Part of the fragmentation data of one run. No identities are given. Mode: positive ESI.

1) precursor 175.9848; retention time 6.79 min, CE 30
74.938	31
84.960	37
86.007	24
88.022	999
89.025	34
94.066	21
98.984	25
114.957	222
115.964	128
116.972	97
117.980	176
130.033	879
131.036	54
132.967	79
134.097	22
143.959	37
161.009	41
161.969	53

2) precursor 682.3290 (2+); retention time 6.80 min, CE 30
129.103	999
130.106	43
171.113	30
197.165	41
224.174	42
242.148	88
278.130	60
329.178	35
337.225	123
355.237	57
502.021	30
508.212	38
835.367	224
836.363	63
906.408	52
922.388	138
923.389	61
1009.434	498
1010.439	212
1011.430	32
1122.525	153
1123.505	89

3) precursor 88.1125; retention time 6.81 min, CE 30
56.050	44
68.050	27
69.071	34
70.066	999
71.063	24
72.045	37
72.999	104

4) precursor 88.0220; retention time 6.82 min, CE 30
56.050	45
68.050	24
69.071	70
70.066	999
72.999	94

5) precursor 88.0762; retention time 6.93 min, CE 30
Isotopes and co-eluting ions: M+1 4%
56.050	10
69.071	12
70.066	242
72.999	23
88.076	999

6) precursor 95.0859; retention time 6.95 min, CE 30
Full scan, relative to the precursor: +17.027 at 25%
53.039	63
55.055	181
67.055	560
93.071	70
95.086	999

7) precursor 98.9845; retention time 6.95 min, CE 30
55.055	10
70.066	10
71.050	20
72.045	6
81.071	11
83.086	8
98.985	999

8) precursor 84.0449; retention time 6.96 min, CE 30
55.055	26
56.050	190
71.036	8
71.952	5
84.045	999

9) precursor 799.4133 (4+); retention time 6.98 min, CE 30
400.143	731
483.272	304
547.796	163
548.295	162
599.280	176
604.814	250
605.322	164
618.341	349
668.853	246
669.361	266
703.429	553
731.412	999
732.425	490
799.415	183
929.970	187
930.482	280
942.464	302
943.484	181
965.524	297
966.547	172
1053.519	165
1094.573	166

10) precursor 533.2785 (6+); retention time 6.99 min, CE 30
231.125	627
245.076	439
400.145	999
403.245	746
420.270	614
454.222	506
471.736	967
472.222	454
604.814	598
618.340	978
731.413	947
783.452	534
792.197	535
836.432	559
1339.402	608

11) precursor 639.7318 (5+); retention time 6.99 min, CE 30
226.118	165
231.125	156
235.118	377
400.144	501
506.953	184
507.289	157
531.311	230
547.796	195
590.337	155
599.280	211
600.325	334
601.331	212
618.340	999
619.348	312
660.354	196
668.853	169
703.435	530
704.436	236
717.835	267
731.431	868
732.422	377
942.468	241

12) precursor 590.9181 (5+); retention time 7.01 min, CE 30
220.175	253
235.121	350
268.193	252
475.637	331
506.953	448
525.288	287
531.300	278
588.113	323
618.340	999
668.853	300
703.426	388
731.413	699
1035.526	323
1656.275	308

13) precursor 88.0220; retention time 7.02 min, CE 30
56.050	42
68.050	21
69.071	77
70.066	999
72.999	88

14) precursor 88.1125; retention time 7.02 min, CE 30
56.051	47
68.050	21
69.071	24
70.066	999
72.045	24
72.999	93

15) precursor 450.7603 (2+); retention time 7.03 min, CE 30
70.229	101
72.082	999
84.081	67
86.097	918
87.101	80
129.102	403
130.050	58
136.076	111
147.075	94
169.097	125
187.108	151
199.181	98
200.139	149
215.103	220
228.135	74
275.171	179
297.157	88
314.179	99
346.211	58
460.250	136
527.281	64
573.341	102

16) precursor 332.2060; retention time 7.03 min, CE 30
58.066	434
88.076	480
98.985	999
101.060	297
109.065	290
117.074	615
123.080	271
140.144	380
169.087	811
177.069	991
228.161	369
233.117	298
287.082	569
288.848	333

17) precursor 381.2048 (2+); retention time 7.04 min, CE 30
72.082	420
84.081	390
86.097	284
88.040	466
90.056	732
97.583	167
102.055	278
129.102	999
130.050	363
159.114	191
175.072	779
201.087	262
203.068	295
215.141	167
228.171	171
242.134	161
270.339	150
276.990	176
336.826	266
354.837	445
486.291	165
538.243	171

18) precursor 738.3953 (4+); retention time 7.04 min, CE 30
226.118	257
235.118	228
314.184	309
315.312	226
600.492	260
605.322	290
613.830	313
618.340	503
632.793	232
668.869	516
669.362	389
703.426	427
731.428	999
732.427	523
733.425	306
799.415	308
811.842	237
965.550	325
1658.066	319
2082.714	263
2096.029	272
2129.369	287

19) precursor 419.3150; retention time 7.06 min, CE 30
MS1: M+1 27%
57.071	468
71.086	999
72.090	27
85.102	530
86.105	23
149.023	860
150.027	38
167.035	44

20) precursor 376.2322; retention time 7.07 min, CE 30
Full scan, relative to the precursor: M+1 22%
50.562	793
53.164	774
55.326	785
57.439	852
60.541	899
88.076	999
105.367	904
169.085	800
241.656	868

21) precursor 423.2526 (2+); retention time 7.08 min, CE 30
70.066	999
84.081	663
86.097	178
120.081	279
129.102	623
130.087	545
147.113	500
218.151	349
244.144	365
244.644	156
287.151	304
300.686	457
301.186	119
304.178	147
418.220	817
419.218	183
423.254	432
600.371	404
628.348	360
629.350	156
671.387	320
699.392	166

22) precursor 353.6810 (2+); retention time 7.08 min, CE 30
70.066	383
71.304	93
84.081	92
102.055	46
120.081	48
129.102	265
130.065	43
132.082	293
144.080	48
159.093	502
160.095	60
164.527	38
170.061	890
171.064	88
245.113	999
246.117	76
276.174	63
289.137	36
314.153	57
317.131	42
345.168	36
373.208	39

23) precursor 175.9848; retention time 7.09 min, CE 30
74.938	28
84.961	45
86.007	22
88.022	999
89.026	35
114.957	228
115.964	112
116.972	93
117.980	160
130.033	929
131.036	64
132.967	70
133.974	25
143.959	36
161.009	43
161.969	61

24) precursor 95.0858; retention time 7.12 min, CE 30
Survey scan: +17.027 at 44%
53.039	115
55.055	199
67.055	659
93.070	112
95.086	999

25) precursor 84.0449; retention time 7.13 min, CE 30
53.003	5
55.055	25
56.050	190
71.952	6
84.045	999

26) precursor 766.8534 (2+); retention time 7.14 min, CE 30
133.060	778
173.055	285
186.088	326
215.102	188
217.137	164
232.128	414
288.081	146
686.288	186
716.346	999
717.352	302
829.419	400
944.456	625
945.451	208
1001.473	217
1116.515	423
1117.493	185
1173.529	272
1174.503	159
1273.571	416
1274.580	166
1301.565	446
1302.582	190

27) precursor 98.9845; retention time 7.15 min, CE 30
53.039	7
55.019	6
70.066	10
71.050	20
72.045	10
75.930	5
81.071	8
83.086	8
98.985	999

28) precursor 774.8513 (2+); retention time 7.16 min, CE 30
133.060	491
173.055	344
183.112	170
186.088	340
215.103	273
229.092	204
232.131	267
288.081	226
567.758	178
668.344	248
669.345	161
732.327	999
733.350	376
845.429	373
896.449	217
960.449	482
961.466	193
1068.499	231
1132.487	276
1225.588	284
1253.567	277
1317.589	239

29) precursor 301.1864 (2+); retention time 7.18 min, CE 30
70.066	46
84.045	204
86.097	999
89.060	60
112.087	71
118.087	58
129.066	254
132.102	77
157.133	256
185.128	235
189.124	188
197.128	692
198.132	60
211.119	164
215.138	113
246.157	377
247.160	45
271.176	59
288.202	229
359.239	812
360.243	133
472.320	64

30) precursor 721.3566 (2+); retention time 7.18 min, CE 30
136.076	576
177.086	249
201.123	289
347.135	182
403.245	262
518.271	820
535.295	193
554.267	782
554.769	540
562.776	999
563.281	564
567.770	275
568.258	446
610.812	259
619.333	256
619.816	280
761.384	330
989.492	293
1071.187	182
1124.541	406
1125.543	242
1152.521	189

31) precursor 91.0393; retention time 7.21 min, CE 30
59.031	191
65.039	44
70.066	62
72.082	999
73.046	139
74.994	37
77.041	84

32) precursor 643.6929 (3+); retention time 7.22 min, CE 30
173.129	313
186.124	505
216.132	190
225.099	999
290.160	354
556.309	206
562.634	213
562.976	193
581.806	186
594.000	221
730.907	294
770.410	188
774.421	232
774.912	227
778.917	203
833.937	220
842.940	189
1049.510	553
1050.510	331
1162.606	388
1163.585	215
1293.696	440

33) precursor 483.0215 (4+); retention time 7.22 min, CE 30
173.129	318
179.093	240
186.124	766
216.136	401
225.099	999
226.102	217
273.062	228
290.160	348
338.976	200
395.203	287
405.830	227
451.144	215
523.307	403
562.305	328
572.795	280
581.806	819
582.299	269
736.373	254
893.427	353
921.423	458
1049.509	794
1050.510	474

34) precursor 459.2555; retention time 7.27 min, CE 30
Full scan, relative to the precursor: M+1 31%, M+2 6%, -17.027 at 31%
70.066	74
86.097	52
89.060	43
114.055	22
133.087	21
160.060	999
183.150	36
184.153	33
204.088	24
211.145	43
212.147	44
345.187	43

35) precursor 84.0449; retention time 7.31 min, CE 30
55.055	35
56.050	203
71.952	10
84.045	999

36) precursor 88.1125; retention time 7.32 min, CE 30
56.050	39
68.050	28
69.071	30
70.066	999
71.069	23
72.045	36
72.999	99

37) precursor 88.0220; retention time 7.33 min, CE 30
56.051	42
68.050	25
69.071	60
70.066	999
72.999	77

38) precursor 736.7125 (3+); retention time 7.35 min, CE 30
161.091	90
187.072	118
227.067	561
245.076	206
275.210	164
286.102	102
288.118	231
316.116	999
317.115	180
387.152	443
804.455	225
804.953	95
861.954	346
862.469	208
911.502	198
911.999	114
1090.668	273
1091.660	147
1203.746	184
1204.737	128
1766.742	91
2011.227	97

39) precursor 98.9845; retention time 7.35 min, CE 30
55.055	12
58.066	7
69.034	9
70.066	11
71.050	17
81.071	6
82.029	7
83.086	17
98.985	999

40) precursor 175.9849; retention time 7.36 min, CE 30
74.938	29
84.960	49
86.007	29
88.022	999
89.025	31
90.018	24
114.957	231
115.964	141
116.973	113
117.980	224
130.033	860
131.036	59
132.967	94
133.975	22
134.097	27
143.959	33
161.009	54
161.969	64

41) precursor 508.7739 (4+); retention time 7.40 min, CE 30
186.124	397
205.500	245
205.970	245
225.096	999
230.788	284
235.111	281
258.871	239
324.095	258
330.804	282
410.026	280
523.307	366
572.795	598
581.806	671
1017.467	325
1049.509	503
1050.510	418
1719.871	341
1917.855	326

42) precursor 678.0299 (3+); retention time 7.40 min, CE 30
186.124	307
197.102	171
199.178	197
207.087	204
225.099	999
235.111	259
290.160	242
562.647	276
594.000	243
722.398	169
769.903	226
774.932	167
778.422	284
778.917	195
787.943	161
821.939	200
822.454	181
836.455	200
842.963	304
843.451	316
949.533	263
1049.509	361

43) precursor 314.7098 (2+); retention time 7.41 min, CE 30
57.071	93
61.011	21
69.071	61
70.061	29
71.086	94
75.026	26
77.006	27
85.102	52
86.097	999
87.101	40
95.017	20
117.074	38
199.180	72
254.126	25
271.176	22
289.164	72
384.237	25
385.218	22
402.248	328
403.252	65
515.328	297
516.339	73

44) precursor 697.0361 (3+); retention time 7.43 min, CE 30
186.124	353
197.104	178
217.100	266
225.099	999
262.016	142
290.160	150
556.632	134
594.000	171
594.316	228
594.660	136
722.398	152
774.932	191
778.443	229
778.917	182
787.418	292
787.964	186
833.937	172
843.962	252
899.486	152
1453.726	175
1460.796	168
1506.869	150

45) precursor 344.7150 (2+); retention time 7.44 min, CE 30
55.055	52
72.082	999
84.081	80
86.097	37
89.060	350
102.055	113
129.103	476
133.087	342
169.087	60
177.113	98
183.114	48
201.122	299
229.118	137
230.151	251
243.170	39
260.195	204
327.199	54
350.067	39
359.232	36
361.243	81
460.306	42
589.359	41

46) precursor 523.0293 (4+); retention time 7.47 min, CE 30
145.618	355
152.057	999
156.798	358
186.124	619
225.100	997
270.428	352
572.808	528
786.958	371
1435.500	387

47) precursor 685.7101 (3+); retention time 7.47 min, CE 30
199.178	150
455.188	140
456.934	125
494.959	103
570.849	179
571.341	112
571.821	95
648.917	95
649.419	94
675.897	93
676.397	100
733.934	113
741.938	164
742.437	111
797.461	210
797.953	254
854.975	111
903.491	177
911.998	999
912.491	959
912.992	424
913.489	126

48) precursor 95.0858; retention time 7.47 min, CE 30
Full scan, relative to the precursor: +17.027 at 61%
53.039	128
55.055	195
67.055	694
95.086	999

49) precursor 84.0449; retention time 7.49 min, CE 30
55.055	32
56.050	190
56.966	6
71.952	6
84.045	999

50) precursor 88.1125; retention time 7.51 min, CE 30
56.050	56
60.082	25
68.050	23
69.071	40
70.066	999
71.069	24
72.045	39
72.999	96

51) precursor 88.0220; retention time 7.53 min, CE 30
56.051	34
60.082	21
68.050	20
69.071	107
70.066	999
72.999	86

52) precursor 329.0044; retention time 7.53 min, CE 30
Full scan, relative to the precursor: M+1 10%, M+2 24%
98.984	999
174.992	80
176.990	36

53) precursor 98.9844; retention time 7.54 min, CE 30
55.055	13
56.050	5
70.066	11
71.050	14
81.071	7
83.086	10
98.985	999

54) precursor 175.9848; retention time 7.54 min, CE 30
74.939	27
84.960	62
86.006	31
88.022	999
89.025	41
94.066	22
95.017	20
114.957	250
115.964	124
116.973	115
117.980	229
130.033	873
131.036	62
132.028	23
132.967	92
133.975	24
134.097	23
143.959	42
161.009	45
161.969	66

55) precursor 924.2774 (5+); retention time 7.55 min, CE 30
355.159	152
658.839	221
661.318	145
774.396	145
798.173	157
819.435	166
819.681	165
822.426	139
826.430	152
826.671	164
875.441	161
977.524	184
1042.508	170
1062.297	147
1062.560	293
1062.823	135
1101.581	130
1170.616	252
1171.603	153
1316.681	999
1317.677	622
1318.673	250

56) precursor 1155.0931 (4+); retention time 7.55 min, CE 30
1025.520	208
1031.526	164
1031.872	162
1101.568	166
1170.608	216
1176.514	158
1303.682	159
1316.680	999
1317.678	596
1318.686	242
1360.729	259
1415.742	231
1416.095	397
1416.399	504
1416.753	594
1417.056	302
1417.411	189
1465.781	273
1466.270	268
1526.819	403
1527.837	296
1641.853	156

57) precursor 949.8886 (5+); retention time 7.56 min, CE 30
355.159	269
403.228	257
722.874	331
789.368	269
798.169	221
819.436	266
826.426	310
826.690	232
977.523	281
1003.512	240
1042.505	267
1094.331	268
1094.812	293
1101.577	342
1101.919	307
1170.614	315
1369.708	243
1444.725	999
1445.715	704
1446.749	265
1465.784	265
1466.269	279

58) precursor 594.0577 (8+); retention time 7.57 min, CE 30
344.130	332
355.160	356
403.229	275
415.169	253
424.220	298
442.235	390
532.277	350
543.276	379
544.214	363
585.250	999
628.377	309
643.309	363
649.843	339
656.365	330
714.363	387
716.305	460
722.885	556
723.375	325
785.410	258
907.807	244
945.494	249
958.532	375

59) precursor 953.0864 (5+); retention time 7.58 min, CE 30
355.160	265
403.229	337
722.874	341
723.373	277
823.439	256
823.677	276
830.427	360
913.461	292
1003.511	282
1030.865	294
1031.214	266
1042.510	284
1098.567	255
1099.086	236
1106.898	382
1107.252	299
1170.616	384
1298.655	240
1369.709	352
1444.729	999
1445.713	745
1446.710	300

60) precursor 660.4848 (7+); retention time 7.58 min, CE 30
355.167	176
404.222	141
442.226	178
515.249	196
532.277	166
544.214	142
585.255	400
650.330	261
658.841	999
682.376	159
715.396	215
716.305	152
720.395	148
774.400	186
787.334	136
875.442	177
876.450	180
916.376	150
1004.479	181
1042.514	277
1043.505	146
1219.627	146

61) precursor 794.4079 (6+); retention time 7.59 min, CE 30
403.229	286
643.309	291
649.843	277
685.361	265
714.363	307
722.875	999
723.373	801
723.873	302
773.397	341
773.647	306
777.907	288
778.154	255
789.368	405
828.433	336
885.450	300
912.814	308
913.458	356
932.360	329
956.472	350
1003.513	301
1444.714	385
1445.715	256

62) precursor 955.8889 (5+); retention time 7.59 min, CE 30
355.160	322
357.173	521
403.229	298
585.246	577
602.283	304
722.875	381
723.375	280
789.392	318
818.930	308
946.487	273
949.505	310
949.893	273
950.115	334
1024.521	273
1042.514	309
1100.885	334
1170.618	337
1280.687	293
1369.709	289
1444.726	999
1445.720	722
1446.706	344

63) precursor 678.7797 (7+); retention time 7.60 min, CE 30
403.230	252
442.236	280
543.276	183
585.252	630
586.250	170
640.840	187
643.309	194
649.843	197
655.740	208
656.369	253
714.358	258
716.283	322
722.873	999
723.374	782
723.870	352
769.396	186
773.910	170
785.410	205
787.320	214
789.392	197
916.368	296
1042.514	185

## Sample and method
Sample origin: Homo sapiens
MS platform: Agilent 6545 QTOF
Preparation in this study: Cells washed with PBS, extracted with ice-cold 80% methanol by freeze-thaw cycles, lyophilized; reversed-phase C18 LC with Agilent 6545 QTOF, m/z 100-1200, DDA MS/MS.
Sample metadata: genotype: KDM2B knockdown (shKDM2B); extract: 80% methanol; material: breast cancer cells; strain: MDA-MB-231; chromatography: Reversed phase; Agilent InfityLab Poroshell 120 SB-C18 (100 x 2.1mm, 2.7um)
Data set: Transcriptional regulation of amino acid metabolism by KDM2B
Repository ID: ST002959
